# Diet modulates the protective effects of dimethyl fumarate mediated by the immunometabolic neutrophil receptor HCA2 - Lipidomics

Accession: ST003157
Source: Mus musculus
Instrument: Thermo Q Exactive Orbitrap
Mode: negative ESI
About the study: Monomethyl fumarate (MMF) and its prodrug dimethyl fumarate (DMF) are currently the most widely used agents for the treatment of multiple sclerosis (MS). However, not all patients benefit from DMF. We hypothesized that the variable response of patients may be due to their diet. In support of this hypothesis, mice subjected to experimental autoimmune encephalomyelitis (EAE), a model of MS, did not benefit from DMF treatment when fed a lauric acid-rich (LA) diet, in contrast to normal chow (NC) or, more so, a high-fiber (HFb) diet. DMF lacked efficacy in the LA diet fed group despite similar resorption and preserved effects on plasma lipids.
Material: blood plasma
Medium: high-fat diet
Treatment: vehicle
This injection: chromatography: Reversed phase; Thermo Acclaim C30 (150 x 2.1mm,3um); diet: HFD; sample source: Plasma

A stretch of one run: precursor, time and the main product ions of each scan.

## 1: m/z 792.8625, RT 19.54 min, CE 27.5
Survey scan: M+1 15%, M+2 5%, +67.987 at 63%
91.9739 100
112.9872 38
238.0873 25
248.9612 42
458.0783 29
612.3207 27
674.3801 25
771.1426 31
772.6387 31
779.3700 25

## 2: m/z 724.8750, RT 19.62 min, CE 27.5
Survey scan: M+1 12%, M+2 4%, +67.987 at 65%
71.8942 20
91.9756 100
96.9491 22
112.9874 30
176.1539 27
270.0984 26
289.7838 32
650.6097 30

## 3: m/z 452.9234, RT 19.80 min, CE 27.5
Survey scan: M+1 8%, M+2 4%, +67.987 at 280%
57.9144 10
66.0028 10
91.9759 30
112.9870 100
180.9743 20
207.0562 15

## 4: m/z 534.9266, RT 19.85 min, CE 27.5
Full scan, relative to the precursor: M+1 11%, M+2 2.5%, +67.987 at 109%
61.0767 44
91.9738 100
109.1001 46
121.8776 47
323.7345 57
497.0609 53

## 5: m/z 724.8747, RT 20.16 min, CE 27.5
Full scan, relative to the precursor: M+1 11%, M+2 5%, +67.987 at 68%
54.0737 26
75.0349 28
91.9756 100
161.8260 31

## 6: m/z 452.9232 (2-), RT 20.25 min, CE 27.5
91.9731 87
91.9783 47
112.9869 100
357.1566 50
444.7774 45
549.1462 46
621.9413 45
743.0931 43
780.6333 45
830.1601 45

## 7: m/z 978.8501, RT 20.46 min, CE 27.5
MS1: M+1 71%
91.9722 84
91.9781 98
303.2317 100
741.6711 58

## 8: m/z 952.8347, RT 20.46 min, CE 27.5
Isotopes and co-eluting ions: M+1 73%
91.9721 40
91.9781 60
182.9437 26
233.0675 30
287.1180 30
303.2317 100
376.9603 29
710.2350 27
921.8221 31

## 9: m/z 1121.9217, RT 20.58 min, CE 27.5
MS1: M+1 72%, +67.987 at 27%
78.9596 25
91.9715 30
91.9776 59
153.0611 17
168.0441 34
281.2477 76
703.1620 17
777.6185 22
779.6453 100
1061.8921 53

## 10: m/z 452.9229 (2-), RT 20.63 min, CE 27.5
91.9763 74
103.0776 28
112.9871 100
118.4192 31
180.9754 28
288.7892 32
294.7817 29
367.2541 27
559.6552 33
681.4688 32

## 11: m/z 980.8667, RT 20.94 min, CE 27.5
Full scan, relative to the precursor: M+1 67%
91.9745 95
143.1679 17
143.1793 19
197.8096 16
259.2426 18
303.2345 100
376.2759 17
421.1108 19

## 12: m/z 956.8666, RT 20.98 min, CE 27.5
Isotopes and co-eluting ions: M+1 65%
91.9722 31
91.9767 61
92.9452 29
182.1641 34
279.2325 100
313.2134 32
546.2531 33

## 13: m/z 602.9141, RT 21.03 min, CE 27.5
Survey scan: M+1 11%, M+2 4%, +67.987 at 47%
80.0994 65
91.9726 89
91.9777 100
198.1304 64
266.3157 61
336.1328 63
378.9697 62
577.8326 74

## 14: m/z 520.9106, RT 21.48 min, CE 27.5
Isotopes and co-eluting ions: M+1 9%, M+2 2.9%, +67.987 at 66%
60.0072 42
72.0197 39
82.1127 43
91.9731 100
91.9781 48
123.0865 46
195.2164 47
200.0800 45
202.1084 52
507.3105 43

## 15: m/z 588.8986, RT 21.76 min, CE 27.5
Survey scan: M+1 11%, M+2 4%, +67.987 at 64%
91.9755 86
104.8715 25
112.9875 100
180.9744 30
205.8575 26
249.0993 29

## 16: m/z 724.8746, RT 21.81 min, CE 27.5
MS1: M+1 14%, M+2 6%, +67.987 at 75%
91.9758 100
351.9453 35
380.3260 31
405.4245 25
503.7109 31

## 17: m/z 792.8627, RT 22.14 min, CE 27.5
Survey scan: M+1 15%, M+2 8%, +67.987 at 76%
55.0858 17
65.9961 18
91.9762 100
112.9873 87
248.9604 39
283.9762 26
316.9484 32
479.1599 29
568.3114 24

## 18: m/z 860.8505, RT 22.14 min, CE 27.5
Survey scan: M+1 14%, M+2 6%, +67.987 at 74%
91.9740 93
112.9868 66
180.9733 44
248.9607 100
287.3521 28
316.9487 47
407.4404 28
536.3987 28
754.3797 31
781.4327 32

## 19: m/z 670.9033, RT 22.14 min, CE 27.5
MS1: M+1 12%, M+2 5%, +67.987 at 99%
53.9010 18
91.9759 100
300.1520 23
301.8002 23
313.1946 26
513.1595 23
525.8666 25
545.7094 25
599.3635 22
665.2769 29

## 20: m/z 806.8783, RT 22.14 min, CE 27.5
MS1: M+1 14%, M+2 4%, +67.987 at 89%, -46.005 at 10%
91.9781 100
112.9870 49
248.9605 48
250.2365 37
332.6936 45
691.6511 45

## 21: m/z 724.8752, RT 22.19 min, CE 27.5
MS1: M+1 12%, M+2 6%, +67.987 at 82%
69.9364 23
89.8934 24
91.9772 100
111.1265 27
112.9874 57
248.9617 44

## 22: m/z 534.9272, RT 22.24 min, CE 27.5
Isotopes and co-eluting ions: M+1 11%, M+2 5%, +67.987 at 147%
63.0897 28
91.9742 100
112.9869 37
116.1201 36
505.0610 43

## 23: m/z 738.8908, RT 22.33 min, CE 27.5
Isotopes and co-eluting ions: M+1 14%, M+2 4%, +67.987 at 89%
59.0426 20
91.9756 100
112.9873 48
211.7879 23
617.6348 27
649.4468 30

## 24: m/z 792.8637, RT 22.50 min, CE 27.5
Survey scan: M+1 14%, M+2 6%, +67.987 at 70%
70.9349 22
86.0210 23
90.9200 28
91.9754 100
112.9873 57
157.0917 26
248.9604 73
354.1154 31

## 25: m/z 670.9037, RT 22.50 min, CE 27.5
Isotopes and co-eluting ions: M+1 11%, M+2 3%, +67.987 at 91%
84.9243 29
91.9728 100
139.0149 34
149.8893 33
479.4138 40
638.2327 35

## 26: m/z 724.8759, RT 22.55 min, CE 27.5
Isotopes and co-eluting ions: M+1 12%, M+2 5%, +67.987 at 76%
61.9567 48
86.9791 51
91.9730 100
137.0892 48
220.8409 51
248.9610 63
257.0776 48
268.8386 48
516.4502 50
673.8344 53

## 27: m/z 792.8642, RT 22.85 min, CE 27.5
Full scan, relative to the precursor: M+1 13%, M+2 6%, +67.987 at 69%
91.9762 100
112.9873 76
219.2379 29
243.9218 29
248.9598 55
278.7229 27
319.6889 32
384.2916 28
448.3647 28
587.9780 27

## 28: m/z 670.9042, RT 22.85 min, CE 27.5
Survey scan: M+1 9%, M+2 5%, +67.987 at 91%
53.9922 22
54.0279 28
91.9738 100
113.0224 25
116.8744 28
119.8850 26
140.0226 29
564.4254 31
652.5529 31

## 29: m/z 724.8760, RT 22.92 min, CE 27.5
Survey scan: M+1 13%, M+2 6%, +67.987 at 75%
63.9550 22
74.8880 24
85.0414 27
90.9148 23
91.9758 100
97.8745 22
112.9873 44
180.9745 37
248.9619 50
336.1350 29

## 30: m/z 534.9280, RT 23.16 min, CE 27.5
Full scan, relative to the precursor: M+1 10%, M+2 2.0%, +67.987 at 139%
52.0358 29
91.9742 100
112.9871 80
127.1305 35
128.0638 43
160.0168 42
169.2007 36

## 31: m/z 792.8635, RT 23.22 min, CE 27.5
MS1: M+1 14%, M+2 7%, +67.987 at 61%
58.9828 30
91.9734 100
91.9786 63
112.9871 98
164.8162 36
248.9603 46
277.1895 40
316.9483 39
436.7804 38
472.2578 41

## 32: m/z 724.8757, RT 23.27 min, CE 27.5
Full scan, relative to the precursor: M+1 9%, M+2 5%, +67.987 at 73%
91.9774 100
101.0159 43
112.9872 66
140.1381 42
272.8861 43
337.7089 50
447.1254 45
457.9333 45
552.8984 48
606.7103 48

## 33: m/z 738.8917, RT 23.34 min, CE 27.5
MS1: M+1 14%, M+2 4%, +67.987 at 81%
54.9455 21
91.9746 100
112.9877 30
144.8878 24
162.9523 23
265.3134 25
295.2706 25
515.3600 25

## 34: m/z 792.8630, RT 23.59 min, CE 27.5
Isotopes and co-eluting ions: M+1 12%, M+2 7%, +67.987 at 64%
91.9737 100
112.9870 65
131.1197 31
234.9536 28
248.9601 83
316.9471 37
354.1691 33

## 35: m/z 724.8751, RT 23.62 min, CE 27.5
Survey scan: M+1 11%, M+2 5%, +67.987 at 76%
63.9030 42
72.8753 34
91.9730 81
91.9789 66
112.9868 100
126.1399 34
177.1982 45
586.3824 43

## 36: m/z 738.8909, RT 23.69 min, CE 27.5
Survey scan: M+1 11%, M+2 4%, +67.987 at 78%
72.0680 27
91.9775 100
112.9871 69
156.0823 35
180.9730 40
237.7437 38
383.8053 35

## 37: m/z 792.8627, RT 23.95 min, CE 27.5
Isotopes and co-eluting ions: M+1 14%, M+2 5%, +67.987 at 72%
91.9718 64
91.9780 100
112.9870 48
129.0703 37
151.1207 33
179.0289 40
180.9734 46
248.9611 49
612.3348 40
719.2217 37

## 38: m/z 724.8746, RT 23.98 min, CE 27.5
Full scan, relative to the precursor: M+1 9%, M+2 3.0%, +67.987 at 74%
69.0327 18
91.9758 100
105.0377 21
112.9874 47
168.1902 23
248.9599 42
351.8995 25
359.3294 22

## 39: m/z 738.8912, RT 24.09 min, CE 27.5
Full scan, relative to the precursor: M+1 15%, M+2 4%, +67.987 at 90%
86.8641 27
91.9761 100
248.9619 34
302.9380 29
305.2872 31
336.8997 28
462.8385 31
470.1945 28
515.7368 32
642.4243 35

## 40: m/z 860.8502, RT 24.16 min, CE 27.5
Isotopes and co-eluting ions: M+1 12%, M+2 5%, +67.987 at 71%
60.0714 21
91.9752 100
112.9871 37
144.1164 28
195.2492 24
248.9610 61
736.1108 25
768.0173 30
830.6230 27

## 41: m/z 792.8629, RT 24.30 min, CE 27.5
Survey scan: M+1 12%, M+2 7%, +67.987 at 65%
91.9763 100
112.9871 48
248.9616 55
409.7164 25
471.2388 25
540.6497 29
600.5023 28

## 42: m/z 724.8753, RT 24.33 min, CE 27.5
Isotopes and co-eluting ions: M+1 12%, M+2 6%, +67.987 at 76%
91.9738 100
97.9600 26
112.9874 72
248.9591 47
377.4182 29
482.2271 33

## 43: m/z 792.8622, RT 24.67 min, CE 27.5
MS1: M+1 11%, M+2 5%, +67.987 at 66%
91.9759 100
112.9873 54
180.9748 35
242.1873 26
248.9622 77
250.9573 26
253.0486 24
611.5181 27

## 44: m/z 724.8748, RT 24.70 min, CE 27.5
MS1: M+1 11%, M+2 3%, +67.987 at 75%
61.0823 39
63.0679 38
80.1035 41
91.9731 100
91.9785 94
112.9876 63
248.9596 53

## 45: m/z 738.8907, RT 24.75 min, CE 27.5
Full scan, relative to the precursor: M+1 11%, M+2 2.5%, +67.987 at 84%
62.0748 33
68.9287 39
91.9721 100
91.9780 98
154.8490 53
286.0275 45
347.3656 50

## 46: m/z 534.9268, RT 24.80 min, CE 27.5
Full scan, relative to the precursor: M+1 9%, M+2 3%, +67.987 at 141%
66.0079 40
91.9746 100
112.9873 96
173.0868 50
370.8271 58
409.9944 51
421.0203 52

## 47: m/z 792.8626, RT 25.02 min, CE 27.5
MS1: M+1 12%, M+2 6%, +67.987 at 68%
91.9737 100
105.0716 25
112.9871 70
248.9607 53
297.8276 29

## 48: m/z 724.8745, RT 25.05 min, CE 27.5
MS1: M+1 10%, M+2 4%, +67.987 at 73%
91.9722 80
91.9782 100
112.9871 88
117.0760 48
150.0894 47
266.2213 49
402.4519 53
640.9746 55
684.1212 48
709.8234 49

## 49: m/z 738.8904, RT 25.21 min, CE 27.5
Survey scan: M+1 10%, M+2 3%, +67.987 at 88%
86.8854 40
91.9724 100
91.9783 78
112.9876 57
137.8554 51
229.0842 51
493.4647 54

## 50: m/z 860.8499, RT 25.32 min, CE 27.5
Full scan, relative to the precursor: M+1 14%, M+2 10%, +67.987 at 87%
91.9736 100
96.0483 28
112.9871 54
129.0194 24
227.2121 32
248.9604 74
470.3925 30
503.6924 33
602.6746 30
687.9578 28

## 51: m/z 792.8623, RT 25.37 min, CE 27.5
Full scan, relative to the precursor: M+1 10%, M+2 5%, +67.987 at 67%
91.9746 100
102.0628 20
112.9872 58
213.1180 22
248.9598 47

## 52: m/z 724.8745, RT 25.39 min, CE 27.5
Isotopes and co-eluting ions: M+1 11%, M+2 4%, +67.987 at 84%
91.9759 100
95.0532 26
97.9850 22
112.9868 39
248.9601 39

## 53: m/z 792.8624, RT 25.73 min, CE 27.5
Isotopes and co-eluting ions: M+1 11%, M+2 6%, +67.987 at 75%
64.9541 32
91.9720 56
91.9779 100
102.9634 37
112.9874 95
189.9736 40
248.9598 99
259.3248 39
316.9469 44
654.9620 42

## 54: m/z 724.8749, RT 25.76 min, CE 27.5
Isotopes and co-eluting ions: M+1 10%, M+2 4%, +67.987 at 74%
91.9764 100
112.9874 55
127.9820 25
205.0965 28
248.9623 31

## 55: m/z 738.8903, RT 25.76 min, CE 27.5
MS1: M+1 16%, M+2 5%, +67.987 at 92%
91.9739 100
91.9790 44
112.9869 77
118.8812 41
127.8497 44
142.9066 40
175.9373 40
446.3578 54

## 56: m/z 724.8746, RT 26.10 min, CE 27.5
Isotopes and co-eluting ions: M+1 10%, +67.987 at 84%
56.8938 34
91.9721 86
91.9780 100
112.9871 92
248.9594 60
447.9443 41
609.3118 44

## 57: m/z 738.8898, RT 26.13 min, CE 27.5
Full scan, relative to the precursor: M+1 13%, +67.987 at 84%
91.9727 100
91.9777 90
95.0576 40
112.9872 79
309.1666 53
453.9201 58
555.2532 51

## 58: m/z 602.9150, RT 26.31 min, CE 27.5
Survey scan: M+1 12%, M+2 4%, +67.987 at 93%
64.0708 26
91.9745 100
112.9873 49
138.0900 24
153.0895 29
212.2012 27
288.8947 31
308.3104 32

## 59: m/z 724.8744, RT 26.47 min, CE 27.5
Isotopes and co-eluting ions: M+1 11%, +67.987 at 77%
72.0859 37
88.9017 41
90.0966 35
91.9727 100
91.9785 56
99.1240 47
112.9870 56
277.1427 48

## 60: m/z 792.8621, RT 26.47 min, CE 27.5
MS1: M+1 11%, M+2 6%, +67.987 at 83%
91.9739 100
112.9870 47
117.9935 30
167.8237 25
180.9751 27
203.9193 28
248.9592 42
282.1219 27
466.3002 31
582.5312 37

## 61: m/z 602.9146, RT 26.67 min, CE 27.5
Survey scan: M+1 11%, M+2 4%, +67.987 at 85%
67.0919 40
91.9732 100
91.9784 57
112.9875 67
137.0130 48
145.8562 50
163.1399 46
203.1674 44
371.0771 54
436.3386 49

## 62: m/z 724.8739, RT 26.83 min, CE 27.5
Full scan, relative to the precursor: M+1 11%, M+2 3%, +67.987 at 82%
79.9764 54
91.9722 100
91.9782 87
112.9868 83
123.0278 48
180.9748 55
291.2308 49
388.1638 49
546.8276 55
603.0662 64

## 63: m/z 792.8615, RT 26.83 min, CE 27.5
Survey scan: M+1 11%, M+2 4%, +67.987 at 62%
89.9353 21
91.9711 44
91.9767 100
112.9871 57
197.9447 24
248.9602 50
415.8084 27
587.9935 24

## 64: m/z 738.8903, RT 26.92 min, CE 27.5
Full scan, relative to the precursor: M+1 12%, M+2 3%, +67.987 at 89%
91.9731 100
262.9761 31
353.4186 32
388.9064 33
391.1634 31
431.0029 35

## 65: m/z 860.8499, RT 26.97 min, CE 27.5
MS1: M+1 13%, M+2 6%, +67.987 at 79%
84.9721 36
86.9708 33
91.9721 66
91.9780 93
112.9873 63
202.2401 40
248.9613 100
396.2124 40

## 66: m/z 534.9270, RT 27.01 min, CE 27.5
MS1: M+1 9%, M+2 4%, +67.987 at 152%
50.8966 19
68.0262 23
91.9767 100
112.9871 39
122.9584 24
137.0876 27
163.9813 22
368.4542 32
455.4804 30

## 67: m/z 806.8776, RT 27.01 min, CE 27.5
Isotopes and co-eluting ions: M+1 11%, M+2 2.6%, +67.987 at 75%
64.0467 28
91.9776 100
112.9871 30
133.9563 30
238.9175 34
283.3431 34
460.7065 44
478.3832 37
511.2763 33
514.0532 32

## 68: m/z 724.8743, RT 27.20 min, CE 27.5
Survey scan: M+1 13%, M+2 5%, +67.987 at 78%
59.0721 45
91.9722 100
91.9781 97
112.9870 97
248.9605 52
310.9267 59
471.8291 57
534.7372 59
635.8374 54

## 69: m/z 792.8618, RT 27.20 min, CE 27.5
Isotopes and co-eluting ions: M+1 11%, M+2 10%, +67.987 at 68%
91.9745 100
112.9874 74
248.9616 64
425.7149 35
448.3477 28

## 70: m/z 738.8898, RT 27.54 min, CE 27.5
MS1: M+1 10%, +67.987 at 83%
60.9411 31
91.9771 100
150.9644 40
272.7350 41
452.1798 34
581.5717 54

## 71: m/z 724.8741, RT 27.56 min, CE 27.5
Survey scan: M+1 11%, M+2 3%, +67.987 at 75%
91.9749 100
100.1307 23
112.9871 51
337.2881 27
397.8883 27
407.0179 28
500.5872 31
508.9524 25
511.2802 27
679.5418 30

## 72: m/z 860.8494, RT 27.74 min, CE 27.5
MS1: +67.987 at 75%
71.0973 23
91.9771 98
112.9873 40
212.9178 30
235.9134 26
248.9613 100
473.0579 26
698.2147 30
712.1226 28
846.2914 34

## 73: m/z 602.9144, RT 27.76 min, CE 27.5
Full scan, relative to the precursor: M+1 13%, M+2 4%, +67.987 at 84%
91.9750 100
112.9872 95
161.0497 34
168.0401 31
201.1535 35
240.0896 36
321.3284 35

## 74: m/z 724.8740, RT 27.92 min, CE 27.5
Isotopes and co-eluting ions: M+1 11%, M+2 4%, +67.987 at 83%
51.9238 19
87.0462 24
91.9760 100
112.9873 40
172.0011 20
180.9740 28
239.0009 26
248.9597 48
299.7319 22
377.7621 23

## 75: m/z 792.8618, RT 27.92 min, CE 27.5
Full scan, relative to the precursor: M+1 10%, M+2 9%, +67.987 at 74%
67.0769 20
91.9757 100
112.0360 21
112.9871 38
153.8569 23
157.0250 19
168.0712 20
204.7887 25
248.9605 67
322.3252 21

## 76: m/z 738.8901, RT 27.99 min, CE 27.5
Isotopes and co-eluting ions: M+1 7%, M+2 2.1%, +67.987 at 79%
79.8761 24
86.0399 26
86.1118 23
91.9757 100
112.9875 35
577.1477 28
630.6403 25
718.6023 28

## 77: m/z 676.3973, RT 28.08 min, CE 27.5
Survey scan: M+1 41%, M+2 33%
67.0246 28
91.9717 41
91.9768 100
226.9073 36
320.3073 35
354.2407 35
445.3483 41
503.3237 33
587.4122 100
665.5130 36

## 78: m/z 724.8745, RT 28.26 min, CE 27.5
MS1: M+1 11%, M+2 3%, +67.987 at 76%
56.8980 24
91.9771 100
112.9869 56
248.9615 73

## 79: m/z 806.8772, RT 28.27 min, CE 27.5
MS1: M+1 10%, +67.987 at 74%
91.9726 100
91.9789 74
112.9875 41
273.9792 42
391.7293 39
393.3813 37

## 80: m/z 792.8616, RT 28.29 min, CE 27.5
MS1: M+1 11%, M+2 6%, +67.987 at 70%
91.9766 100
112.9870 77
165.1840 44
248.9619 75
326.3076 47
348.3198 45
541.8402 48
698.4289 52

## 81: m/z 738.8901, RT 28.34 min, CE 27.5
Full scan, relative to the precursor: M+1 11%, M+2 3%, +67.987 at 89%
65.9537 24
85.9683 27
91.9766 100
112.9873 39
132.0791 26
186.2406 24
205.8783 28
248.9595 29
304.6966 28
503.8593 27

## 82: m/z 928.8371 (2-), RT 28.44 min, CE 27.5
180.8269 14
248.9607 90
316.9483 100
364.5282 18
384.9358 35
1235.0153 23
1509.3398 23

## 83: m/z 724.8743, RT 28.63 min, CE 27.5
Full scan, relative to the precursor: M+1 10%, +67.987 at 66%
56.9156 22
91.9754 100
112.9872 46
210.9430 27
248.9606 26
533.2560 27
616.9315 29
713.9828 33

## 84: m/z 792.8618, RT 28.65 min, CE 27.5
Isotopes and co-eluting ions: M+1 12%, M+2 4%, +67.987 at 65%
74.0626 38
91.9758 100
112.9871 88
114.0352 31
248.9598 96
316.9475 67

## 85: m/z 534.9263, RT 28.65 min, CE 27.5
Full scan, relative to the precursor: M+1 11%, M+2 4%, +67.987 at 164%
65.0772 59
91.9721 93
91.9771 99
106.9522 62
112.9870 100
314.8930 58

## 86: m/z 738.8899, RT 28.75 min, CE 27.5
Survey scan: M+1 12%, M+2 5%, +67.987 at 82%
55.9756 31
91.9719 73
91.9777 100
112.9875 43
122.0722 34
221.9369 33
361.3524 34

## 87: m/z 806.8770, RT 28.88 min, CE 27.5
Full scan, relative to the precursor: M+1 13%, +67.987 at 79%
87.0093 22
91.9764 100
111.0619 20
205.9135 24
628.4167 27
724.0573 31

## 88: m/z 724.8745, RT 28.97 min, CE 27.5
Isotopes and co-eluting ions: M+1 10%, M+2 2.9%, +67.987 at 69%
91.9756 100
112.9873 70
180.9740 25
199.8113 24
248.9604 60
263.0138 28
293.7601 24
371.0714 27
644.0985 26
649.1066 28

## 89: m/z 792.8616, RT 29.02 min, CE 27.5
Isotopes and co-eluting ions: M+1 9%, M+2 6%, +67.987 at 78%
91.9756 100
93.8679 19
112.9874 24
180.9752 27
218.7437 22
248.9605 53
541.3962 20
635.8403 21

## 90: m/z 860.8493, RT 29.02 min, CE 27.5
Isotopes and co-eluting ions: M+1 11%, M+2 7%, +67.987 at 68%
91.9767 100
112.9869 70
120.9581 24
138.9505 25
202.9802 24
248.9607 85
302.2850 24
316.9482 43
555.0307 25
577.6328 24

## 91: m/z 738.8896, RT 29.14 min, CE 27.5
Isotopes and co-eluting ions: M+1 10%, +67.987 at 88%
81.9963 22
91.9740 100
98.8600 22
185.8965 27
269.8140 29
385.6911 26
471.3652 25

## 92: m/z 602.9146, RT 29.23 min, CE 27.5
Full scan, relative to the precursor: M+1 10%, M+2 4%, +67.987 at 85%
91.9724 100
91.9783 87
112.9873 97
127.9515 43
129.0042 41
141.1504 40
292.0303 46
332.1153 42
544.9705 44
590.3414 42

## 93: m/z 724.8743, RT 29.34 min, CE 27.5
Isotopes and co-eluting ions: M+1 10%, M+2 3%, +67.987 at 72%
82.0649 35
91.9724 74
91.9783 72
112.9872 100
180.9735 41
248.9619 49
461.5523 38
538.3115 37
616.6530 35
629.0354 45

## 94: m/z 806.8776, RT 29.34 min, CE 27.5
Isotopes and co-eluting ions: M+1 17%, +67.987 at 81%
81.0607 22
91.9739 100
112.9876 40
145.0283 26
182.8736 25
195.8960 33
248.9602 46
383.2589 26

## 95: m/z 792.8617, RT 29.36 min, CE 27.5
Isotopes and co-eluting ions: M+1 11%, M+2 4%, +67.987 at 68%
91.9754 100
112.9869 46
248.9605 54
316.9472 24
346.3683 24
396.6806 26
456.9769 25
567.5740 25
610.6975 30
630.7604 24

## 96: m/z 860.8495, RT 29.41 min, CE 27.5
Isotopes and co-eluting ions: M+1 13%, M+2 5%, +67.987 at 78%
63.9835 20
67.9313 19
91.9737 100
100.9994 20
109.1484 24
112.9871 54
143.8888 22
248.9615 71
256.1589 24
316.9487 24

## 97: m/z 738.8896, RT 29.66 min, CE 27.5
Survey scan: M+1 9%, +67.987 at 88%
91.9760 100
384.9732 24
404.9536 24
424.9567 26
607.8307 25

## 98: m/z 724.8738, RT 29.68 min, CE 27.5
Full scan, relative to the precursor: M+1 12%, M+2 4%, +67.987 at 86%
91.9742 100
112.0172 25
112.9868 28
179.1678 32
180.9747 27
442.2715 34
505.5168 35
712.7532 31

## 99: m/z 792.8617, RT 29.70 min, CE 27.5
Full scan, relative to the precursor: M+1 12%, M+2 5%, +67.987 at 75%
91.9760 100
112.9873 38
164.0010 22
164.1819 32
165.8488 22
248.9584 43
256.7854 21
276.0603 23
474.9879 24
569.9924 27

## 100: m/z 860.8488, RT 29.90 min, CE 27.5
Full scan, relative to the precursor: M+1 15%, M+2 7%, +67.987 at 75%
91.9722 69
91.9781 100
112.9872 94
114.0639 42
180.9740 68
226.1312 42
248.9599 92
540.8419 45
689.1283 50
758.2084 42
